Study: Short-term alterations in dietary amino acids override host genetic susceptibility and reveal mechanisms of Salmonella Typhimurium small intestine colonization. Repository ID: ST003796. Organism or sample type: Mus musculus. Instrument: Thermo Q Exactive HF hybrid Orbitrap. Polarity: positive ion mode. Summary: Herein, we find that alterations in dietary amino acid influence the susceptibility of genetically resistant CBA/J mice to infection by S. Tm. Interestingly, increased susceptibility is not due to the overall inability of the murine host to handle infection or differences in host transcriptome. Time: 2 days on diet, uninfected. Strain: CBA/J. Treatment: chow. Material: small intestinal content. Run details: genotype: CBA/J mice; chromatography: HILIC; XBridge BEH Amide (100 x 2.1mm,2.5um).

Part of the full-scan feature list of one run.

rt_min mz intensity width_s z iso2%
4.49 314.0915 1.6e6 7 - -
4.49 528.2989 1.7e6 8 1 -
4.49 150.0775 8.4e5 7 - -
4.49 271.1287 7.7e5 5 1 -
4.49 510.2883 6.5e5 7 - -
4.49 465.2343 6.5e5 5 - -
4.49 492.2776 5.0e5 8 - -
4.50 302.1498 5.8e5 5 - -
4.50 192.0880 2.7e6 8 1 -
4.50 385.1603 1.7e6 5 1 5
4.50 285.0754 1.3e6 6 1 -
4.50 568.2912 9.7e5 10 - -
4.50 565.3315 5.4e5 8 1 -
4.51 116.0818 1.7e6 4 - -
4.51 362.2170 1.5e6 6 1 -
4.51 242.1135 8.9e5 18 1 -
4.51 139.0583 6.4e5 6 - -
4.52 120.1019 2.0e6 8 - -
4.52 188.0918 8.2e5 6 - -
4.52 180.0655 9.3e5 3 1 -
4.52 268.1039 5.1e5 6 1 -
4.53 319.2015 4.9e5 7 1 -
4.54 327.1701 3.8e5 6 1 -
4.54 180.0655 9.7e5 4 1 -
4.54 475.1346 7.8e5 4 - -
4.54 400.1811 4.9e5 5 - -
4.55 711.0694 6.5e5 7 1 -
4.55 107.7723 3.8e5 6 - -
4.55 533.2974 5.2e5 9 1 -
4.56 700.3858 1.3e6 6 1 -
4.56 713.0665 7.7e5 5 1 80
4.57 172.0968 4.9e5 8 - -
4.57 532.2938 1.7e6 9 - -
4.57 183.0686 5.0e5 10 - -
4.57 700.8873 1.1e6 6 - -
4.57 217.0972 4.3e5 6 - -
4.57 126.0219 3.8e5 5 - -
4.58 549.3203 2.6e6 8 1 5
4.58 177.0547 5.1e5 8 1 -
4.58 514.2833 4.2e5 8 - -
4.59 349.1505 1.2e6 5 - -
4.59 597.2872 6.6e5 8 1 10
4.61 448.1236 4.9e5 4 1 -
4.61 303.0644 8.7e5 3 1 -
4.61 242.1862 6.2e5 7 - -
4.61 476.1550 5.8e5 7 1 -
4.61 485.1190 4.9e5 3 1 -
4.61 348.1763 4.7e5 4 1 -
4.62 302.2073 9.8e5 7 1 -
4.62 360.2014 5.5e5 6 - -
4.62 230.1136 5.4e5 6 - -
4.62 315.1661 4.9e5 6 1 -
4.62 154.0975 4.5e5 8 - -
4.62 96.0446 4.0e5 7 - -
4.63 176.0554 4.0e5 3 - -
4.64 467.2500 7.5e5 6 1 -
4.64 212.1030 6.8e5 9 - -
4.64 670.3794 1.6e6 5 1 9
4.65 202.1074 1.3e6 9 - -
4.66 207.0652 3.9e5 11 - -
4.68 160.0969 5.1e5 6 1 -
4.68 263.1390 1.2e6 6 1 -
4.68 193.1085 4.1e5 7 - -
4.69 146.0924 3.2e6 1 - -
4.69 304.1766 7.6e5 8 - -
4.69 664.4001 6.3e5 6 1 -
4.69 138.0744 3.8e5 6 - -
4.71 204.1231 1.2e6 5 1 -
4.71 319.0923 4.7e5 5 - -
4.71 576.3311 4.0e5 7 1 -
4.71 278.1710 8.2e5 5 1 -
4.72 255.0950 2.0e6 5 1 -
4.72 277.1506 6.0e5 5 1 -
4.72 233.1132 2.6e6 5 - -
4.73 120.0655 1.1e6 5 - -
4.73 487.2009 8.6e5 4 1 -
4.73 225.1234 4.8e5 7 1 -
4.73 188.0706 1.7e6 1 - -
4.74 635.4151 4.4e5 6 - -
4.74 332.2178 1.9e6 6 1 -
4.74 441.3726 1.3e6 6 1 5
4.74 423.3619 8.2e5 6 1 -
4.74 935.4969 6.6e5 8 1 18
4.75 599.3940 4.7e5 5 1 -
4.75 330.1658 6.8e5 5 1 -
4.75 930.5415 6.5e5 6 1 18
4.75 767.4572 5.2e5 5 1 15
4.75 617.4046 4.7e5 6 1 -
4.75 359.2286 3.9e5 9 1 -
4.76 166.0863 3.2e6 1 - -
4.76 237.1345 6.1e5 9 - -
4.76 154.0611 4.6e5 6 - -
4.77 437.2029 1.1e6 4 1 -
4.77 184.0718 9.1e5 6 - -
4.78 791.4242 6.9e5 8 1 -
4.79 295.1652 2.5e6 6 1 -
4.79 398.1921 5.1e5 4 1 -
4.80 495.2812 7.9e5 6 - -
4.80 212.0917 5.3e5 6 - -
4.80 302.2073 9.6e5 10 - -
4.80 782.9109 9.6e5 7 2 -
4.80 791.9258 7.2e5 7 - -
4.80 527.0489 5.6e5 5 1 -
4.81 128.1309 2.0e6 1 - -
4.81 103.0543 1.3e6 2 - -
4.81 159.0917 1.0e6 7 - -
4.82 189.0740 1.8e6 7 - -
4.82 358.1606 4.9e5 7 - -
4.82 157.0761 6.0e5 6 - -
4.82 793.9019 5.0e5 6 2 -
4.82 409.1868 7.0e5 5 1 -
4.82 530.2972 6.4e5 19 1 -
4.82 146.0601 6.1e5 7 - -
4.83 431.1923 6.7e5 5 1 -
4.83 366.1658 6.0e5 5 1 -
4.83 484.3128 4.9e5 5 - -
4.83 166.0819 4.9e5 2 - -
4.83 412.2056 4.3e5 5 1 -
4.83 103.0543 3.2e6 3 - -
4.83 242.1862 1.2e6 7 1 -
4.83 288.1916 1.1e6 5 1 -
4.83 477.2707 6.4e5 17 1 -
4.83 192.0928 5.7e5 6 - -
4.83 433.1339 5.0e5 6 1 -
4.83 201.0870 4.8e5 5 - -
4.83 184.1081 4.2e5 8 - -
4.84 145.1336 1.3e6 2 - -
4.84 392.1813 9.1e5 8 - -
4.84 189.0693 5.5e5 6 - -
4.84 348.1552 4.7e5 7 - -
4.84 337.1391 4.3e5 6 1 -
4.84 118.0650 9.5e5 8 - -
4.84 245.1608 5.6e5 5 - -
4.84 144.0808 3.7e5 6 - -
4.85 230.1135 4.3e5 6 - -
4.85 131.0492 7.5e5 6 1 -
4.85 145.1336 1.5e6 1 - -
4.85 127.1247 1.1e6 3 - -
4.85 399.2600 1.1e6 8 1 -
4.85 617.2715 8.2e5 5 1 -
4.85 91.0545 3.7e5 7 - -
4.86 175.1399 2.5e6 3 1 -
4.86 173.1303 1.6e6 7 - -
4.86 219.0876 1.1e6 6 1 -
4.86 301.1505 5.1e5 5 1 -
4.86 149.0598 5.1e5 7 1 -
4.86 103.0543 3.0e6 3 - -
4.86 565.1551 2.4e6 8 1 8
4.87 173.1305 1.4e6 2 - -
4.87 587.1577 4.6e5 6 - -
4.87 145.1335 1.5e6 1 1 -
4.87 186.0874 1.4e6 5 - -
4.87 587.1370 9.3e5 7 - -
4.87 273.1443 9.2e5 6 - -
4.87 360.1915 4.9e5 37 - -
4.87 525.2572 4.2e5 5 - -
4.88 546.2355 5.3e5 5 - -
4.88 107.0491 4.1e5 6 - -
4.88 109.0918 3.8e5 6 - -
4.89 524.2537 1.5e6 5 - -
4.89 127.1247 1.3e6 4 1 -
4.89 526.2870 6.1e5 9 - -
4.89 334.1757 4.3e5 39 1 -
4.89 428.2043 1.4e6 7 1 -
4.89 514.3235 1.1e6 9 1 -
4.91 86.0969 1.3e6 1 - -
4.91 201.0983 5.6e5 7 - -
4.92 536.3055 3.9e5 8 1 -
4.92 162.0761 7.0e5 7 1 -
4.93 146.1176 3.1e6 4 1 -
4.93 164.1283 2.2e6 2 - -
4.93 373.2444 8.4e5 8 - -
4.94 867.4243 5.3e5 7 1 16
4.96 256.1767 3.1e6 7 - -
4.96 308.1967 1.1e6 6 - -
4.96 385.2443 4.1e5 8 - -
4.96 131.1179 6.3e5 7 - -
4.96 391.1586 6.9e5 6 1 -
4.97 369.1767 1.0e6 6 1 -
4.97 500.2713 1.0e6 5 1 -
4.99 141.0659 6.9e5 5 - -
4.99 513.2377 4.4e5 4 1 -
4.99 358.1970 8.3e5 8 - -
4.99 543.2182 5.7e5 6 1 -
4.99 198.0761 3.9e5 6 - -
5.00 470.2972 1.1e6 7 1 -
5.00 489.2553 4.4e5 8 - -
5.00 403.2186 1.6e6 4 1 -
5.00 302.1498 1.4e6 6 1 -
5.00 272.1240 1.3e6 6 1 -
5.00 663.3882 9.7e5 5 1 -
5.00 532.2938 7.7e5 7 1 63
5.00 504.2814 4.4e5 6 - -
5.00 794.4828 3.8e5 3 - -
5.01 370.1131 8.3e5 5 1 -
5.01 294.1058 5.4e5 5 1 -
5.01 281.1495 1.1e6 5 1 -
5.02 284.0932 4.7e5 5 - -
5.02 554.2068 4.3e5 4 1 -
5.02 249.1267 8.2e5 5 - -
5.03 392.2025 3.2e6 4 1 2
5.03 148.0604 1.5e6 2 1 -
5.03 305.1454 1.0e6 5 1 -
5.03 391.2184 5.8e5 8 - -
5.03 435.2964 5.5e5 6 - -
5.03 498.2907 4.8e5 4 1 -
5.03 523.2399 4.0e5 4 - -
5.03 642.3480 8.9e5 5 1 7
5.03 174.1126 5.3e5 7 - -
5.04 543.1909 3.0e6 4 1 -
5.04 549.3203 2.9e6 7 1 5
5.04 650.3844 1.3e6 5 1 -
5.04 443.1158 9.4e5 6 1 -
5.04 118.0862 1.8e6 2 - -
5.05 276.1706 3.9e5 7 1 -
5.05 172.1081 3.0e6 2 - -
5.05 229.1547 2.3e6 3 - -
5.05 359.2286 1.4e6 6 1 -
5.05 421.1338 1.1e6 6 1 -
5.06 289.0917 5.4e5 6 - -
5.06 127.0389 8.1e5 6 1 -
5.06 378.1868 6.8e5 4 1 -
5.07 118.0861 2.6e6 6 - -
5.07 101.0598 3.9e5 5 - -
5.07 112.0504 3.8e5 7 - -
5.08 587.1580 2.8e6 6 1 7
5.09 713.4552 6.6e5 5 - -
5.10 433.1339 1.9e6 6 - -
5.10 566.1793 1.0e6 6 - -
5.10 549.3031 4.3e5 5 - -
5.10 447.0920 1.0e6 9 1 -
5.10 678.4182 7.4e5 17 - -
5.12 216.0979 3.7e5 6 - -
5.13 74.0964 3.3e6 23 - -
5.13 587.1375 7.5e5 4 1 6
5.13 255.1586 5.4e5 6 - -
5.14 145.1084 2.2e6 2 - -
5.14 344.1451 7.9e5 6 1 -
5.15 145.1084 2.5e6 1 - -
5.15 273.1444 6.1e5 7 - -
5.16 531.3099 7.2e5 6 1 -
5.16 412.1647 5.4e5 11 - -
5.16 384.1763 1.0e6 5 1 -
5.16 318.1658 4.0e5 14 1 -
5.17 145.1085 2.7e6 4 1 -
5.17 259.1288 1.8e6 5 1 -
5.17 727.8430 9.7e5 7 2 -
5.17 399.2601 7.0e5 6 1 -
5.17 266.0957 5.0e5 6 1 -
5.18 227.1026 1.3e6 23 1 -
5.18 581.2751 1.1e6 4 - -
5.18 201.0982 8.6e5 7 - -
5.18 116.0705 7.7e5 23 - -
5.18 313.1215 6.0e5 4 - -
5.18 289.1393 4.5e5 5 1 -
5.18 394.1972 3.8e5 5 1 -
5.18 639.3234 6.9e5 12 1 -
5.18 389.2028 4.0e5 6 1 -
5.19 204.0326 2.7e6 3 1 5
5.20 100.0758 1.0e6 5 1 -
5.20 464.2504 9.7e5 5 1 -
5.20 760.4236 4.5e5 4 1 -
5.20 635.3816 2.9e6 5 2 -
5.20 584.2548 1.1e6 4 1 7
5.20 288.1917 7.8e5 5 1 -
5.20 643.8948 6.4e5 5 1 -
5.20 104.8342 6.3e5 5 - -
5.20 362.1919 4.3e5 5 - -
5.20 316.1502 3.8e5 6 - -
5.21 265.1295 3.8e5 7 - -
5.21 357.1767 5.3e5 6 - -
5.21 215.1391 2.3e6 1 - -
5.21 644.3964 4.4e5 5 1 -
5.22 402.1605 1.5e6 4 1 -
5.22 636.3846 8.6e5 4 1 -
5.22 276.1342 7.1e5 7 1 -
5.22 646.3725 4.9e5 8 2 -
5.22 345.2131 1.9e6 5 1 -
5.22 965.5075 9.8e5 10 1 19
5.22 330.2021 6.5e5 13 - -
5.22 407.1158 6.2e5 6 - -
5.23 325.1393 2.6e6 6 1 -
5.23 308.1967 7.6e5 8 1 -
5.23 700.4237 4.3e5 5 - -
5.23 455.2498 4.7e5 18 1 -
5.24 280.1655 4.5e5 6 - -
5.24 183.0799 4.0e5 5 - -
5.24 294.1811 7.6e5 5 1 -
5.24 321.1556 3.9e5 5 1 -
5.24 516.2286 8.5e5 4 1 -
5.25 246.1084 4.6e5 6 - -
5.26 304.1389 8.7e5 5 - -
5.27 609.2507 9.2e5 5 1 9
5.28 131.1179 1.1e6 2 - -
5.28 841.4814 8.2e5 14 - -
5.28 186.0874 6.5e5 5 - -
5.28 544.2599 4.5e5 4 1 -
5.28 435.1471 9.3e5 5 1 -
5.28 150.1125 8.6e5 6 1 -
5.29 359.2286 1.4e6 5 1 -
5.29 210.0373 7.6e5 6 1 -
5.29 517.2768 9.6e5 4 1 -
5.29 435.2964 7.7e5 6 1 -
5.29 358.1970 7.5e5 8 1 -
5.29 842.4844 4.2e5 14 - -
5.30 237.1233 1.1e6 5 1 -
5.30 318.2022 5.3e5 10 - -
5.30 160.0969 4.0e5 6 - -
5.31 565.2979 8.6e5 4 1 -
5.31 416.2290 7.0e5 8 1 -
5.31 711.2901 4.5e5 5 1 -
5.31 513.2993 1.5e6 5 - -
5.31 543.3500 4.5e5 4 1 -
5.31 403.2550 1.3e6 4 1 -
5.31 300.1917 5.7e5 13 1 8
5.32 114.0913 6.5e5 6 - -
5.33 131.1180 2.0e6 5 - -
5.33 176.1282 7.6e5 6 1 -
5.33 295.1652 7.8e5 4 1 -
5.33 212.1030 5.2e5 6 1 10
5.33 394.2183 4.9e5 4 - -
5.33 449.2241 4.1e5 4 1 -
5.33 514.3028 3.9e5 6 - -
5.34 378.1869 1.3e6 4 1 -
5.34 556.2766 1.2e6 4 1 -
5.34 284.0988 3.8e5 5 - -
5.34 158.1176 1.1e6 6 1 -
5.35 247.0925 1.4e6 4 1 -
5.35 227.1390 1.2e6 6 1 -
5.35 92.0372 6.3e5 31 - -
5.35 263.1237 3.9e5 4 1 -
5.35 959.5206 1.4e6 4 1 -
5.35 269.0743 1.2e6 5 - -
5.35 202.1187 6.2e5 13 1 -
5.35 285.1056 4.8e5 4 - -
5.35 134.0448 4.8e5 4 - -
5.35 404.1526 9.6e5 4 1 -
5.35 382.1706 7.2e5 4 1 -
5.35 416.2502 6.4e5 4 - -
5.35 154.0499 5.4e5 6 - -
5.36 288.1917 3.3e6 4 1 -
5.36 213.0771 5.5e5 5 1 -
5.36 218.0925 7.1e5 4 - -
5.37 228.1708 1.6e6 5 1 -
5.37 310.1735 7.3e5 4 1 -
5.37 84.9117 3.7e5 4 - -
5.38 599.3162 1.3e6 3 1 5
5.38 234.0874 7.2e5 3 1 -
5.38 247.1111 4.0e5 4 1 -
5.38 285.0483 5.6e5 2 1 -
5.39 311.1601 1.5e6 6 1 -
5.39 182.0813 4.2e5 5 1 -
5.39 615.2902 2.6e6 2 1 5
5.39 326.1476 1.6e6 1 1 6
5.40 254.1611 1.6e6 6 1 -
5.40 199.1190 8.9e5 4 1 -
5.40 241.0949 4.2e5 2 1 -
5.42 122.9245 7.1e5 1 - -
5.43 174.1351 6.7e5 5 1 -
5.45 122.9245 2.0e6 1 - -
5.45 307.1651 9.2e5 5 1 -
5.46 281.1496 1.2e6 5 1 -
5.46 141.0659 4.5e5 5 1 -
5.46 74.0964 3.0e6 1 - -
5.47 242.1611 5.8e5 6 1 -
5.47 206.8860 1.1e6 2 1 -
5.48 118.0862 1.8e6 1 - -
5.48 458.7698 5.8e5 6 - -
5.49 542.7313 6.2e5 6 - -
5.49 292.8452 5.6e5 5 - -
5.49 943.5256 5.5e5 6 1 17
5.49 74.0964 2.8e6 1 - -
5.49 290.8472 1.9e6 4 - -
5.49 156.0422 1.8e6 1 - -
5.49 206.8860 1.1e6 3 - -
5.49 668.4339 7.0e5 6 1 8
5.50 226.1550 2.2e6 1 - -
5.50 144.1020 1.8e6 2 - -
5.52 182.0579 3.7e5 4 1 11
5.52 197.1398 7.5e5 4 1 -
5.53 106.0499 5.2e5 2 - -
5.54 132.1019 7.4e5 12 - -
5.54 215.0929 6.3e5 5 1 -
5.54 144.1020 3.3e6 3 - -
5.55 203.1391 1.5e6 3 - -
5.55 157.0456 4.3e5 3 1 8
5.55 201.0870 8.6e5 2 1 -
5.56 219.0976 1.2e6 5 1 -
5.56 295.0092 4.4e5 4 1 20
5.56 684.3561 3.2e6 7 1 -
5.56 760.2677 6.4e5 3 1 15
5.56 106.0499 6.2e5 2 - -
5.56 182.0925 8.1e5 5 1 -
5.56 104.0529 5.0e5 5 - -
5.57 133.0318 2.3e6 5 1 5
5.57 433.2656 7.6e5 4 1 -
5.58 152.0542 3.9e5 6 - -
5.59 304.1655 4.5e5 8 - -
5.59 209.1285 4.1e5 5 1 -
5.59 140.0683 3.8e5 3 - -
